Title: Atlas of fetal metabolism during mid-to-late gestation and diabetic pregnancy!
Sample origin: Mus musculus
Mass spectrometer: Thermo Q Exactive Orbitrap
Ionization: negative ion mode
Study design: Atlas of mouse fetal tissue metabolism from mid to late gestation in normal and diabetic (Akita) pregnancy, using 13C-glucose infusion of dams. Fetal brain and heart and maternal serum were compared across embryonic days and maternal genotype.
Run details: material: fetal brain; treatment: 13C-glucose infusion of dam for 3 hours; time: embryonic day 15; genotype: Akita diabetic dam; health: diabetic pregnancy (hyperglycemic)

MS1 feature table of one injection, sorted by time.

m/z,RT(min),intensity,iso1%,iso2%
241.1799,1.73,8.2e4,-,-
139.1112,1.73,7.5e4,-,-
201.1482,1.73,7.3e4,-,-
763.5577,1.73,6.6e4,-,-
165.0393,1.78,2.6e5,-,-
149.1061,1.78,2.2e5,-,-
500.2757,1.78,2.2e5,-,-
171.1011,1.78,2.0e5,-,-
436.2814,1.78,2.0e5,-,-
184.1328,1.78,1.6e5,-,-
185.1168,1.78,1.6e5,-,-
330.2636,1.78,1.4e5,-,-
409.2341,1.78,1.3e5,-,-
324.2167,1.78,1.3e5,-,-
281.1430,1.78,1.3e5,-,-
182.9350,1.78,1.3e5,-,-
305.2220,1.78,1.2e5,-,-
182.8963,1.78,1.2e5,-,-
280.2980,1.78,1.2e5,-,-
580.3236,1.78,1.0e5,-,-
199.1325,1.78,9.8e4,-,-
213.1119,1.78,9.5e4,-,-
421.1539,1.78,9.5e4,-,-
350.2452,1.78,6.8e4,-,-
208.1328,1.78,6.7e4,-,-
327.2165,1.78,4.5e4,-,-
184.9323,1.78,4.4e4,-,-
485.4038,1.83,2.9e5,32,-
242.1751,1.83,2.6e5,-,-
148.9509,1.83,2.3e5,-,-
554.3067,1.83,2.1e5,24,-
280.3926,1.83,1.8e5,-,-
343.1899,1.83,1.3e5,-,-
255.2787,1.83,1.2e5,-,-
281.2187,1.83,1.2e5,-,-
240.1596,1.83,1.2e5,-,-
156.1014,1.83,8.5e4,-,-
465.1425,1.83,7.5e4,-,-
345.2056,1.83,6.7e4,-,-
849.6006,1.83,6.5e4,-,-
824.5801,1.83,6.4e4,-,-
528.2919,1.88,1.5e5,-,-
182.9906,1.88,1.3e5,-,-
173.1168,1.88,1.3e5,-,-
232.0676,1.88,1.2e5,-,-
141.0905,1.88,9.6e4,-,-
241.1910,1.88,8.0e4,-,-
344.2428,1.88,7.2e4,-,-
255.2064,1.88,6.8e4,-,-
245.1384,1.88,6.5e4,-,-
776.5457,1.88,4.5e4,-,-
186.1485,1.92,2.9e5,-,-
725.4638,1.92,2.0e5,40,-
187.1324,1.92,1.6e5,-,-
238.1265,1.92,1.2e5,-,-
145.1219,1.92,5.2e4,-,-
183.1012,1.97,2.5e5,-,-
163.0151,1.97,2.1e5,-,-
157.0854,1.97,2.0e5,-,-
189.1118,1.97,1.7e5,-,-
278.1057,1.97,1.3e5,-,-
201.1118,1.97,1.1e5,-,-
903.4590,1.97,1.1e5,-,-
199.0963,1.97,1.0e5,-,-
237.1597,1.97,9.7e4,-,-
218.0479,1.97,8.5e4,-,-
917.4740,1.97,8.1e4,80,-
211.0963,1.97,7.8e4,-,-
127.0748,1.97,6.9e4,-,-
185.0804,1.97,6.8e4,-,-
381.2016,1.97,6.7e4,-,-
378.2400,1.97,5.7e4,-,-
175.0961,1.97,5.4e4,-,-
197.0805,1.97,5.4e4,-,-
216.0864,1.97,3.6e4,-,-
243.1590,2.02,2.4e5,-,-
206.0809,2.02,2.3e5,-,-
239.1017,2.02,2.1e5,-,-
159.0647,2.02,1.7e5,-,-
242.1387,2.02,1.7e5,-,-
233.1019,2.02,1.3e5,-,-
200.1410,2.02,1.3e5,-,-
173.0804,2.02,1.2e5,-,-
169.0856,2.02,9.5e4,-,-
187.0961,2.02,9.4e4,-,-
205.1068,2.02,7.8e4,-,-
226.1072,2.02,7.5e4,-,-
184.0964,2.02,6.1e4,-,-
201.0754,2.02,5.9e4,-,-
215.0911,2.02,5.9e4,-,-
235.1208,2.02,5.5e4,-,-
170.0807,2.02,3.7e4,-,-
145.0490,2.07,1.5e5,-,-
140.0701,2.07,8.1e4,-,-
157.0490,2.07,6.6e4,-,-
139.0054,2.07,4.2e4,-,-
188.0914,2.12,2.9e5,17,11
182.9373,2.12,1.2e5,-,-
191.1014,2.12,8.8e4,-,-
143.9140,2.12,6.1e4,-,-
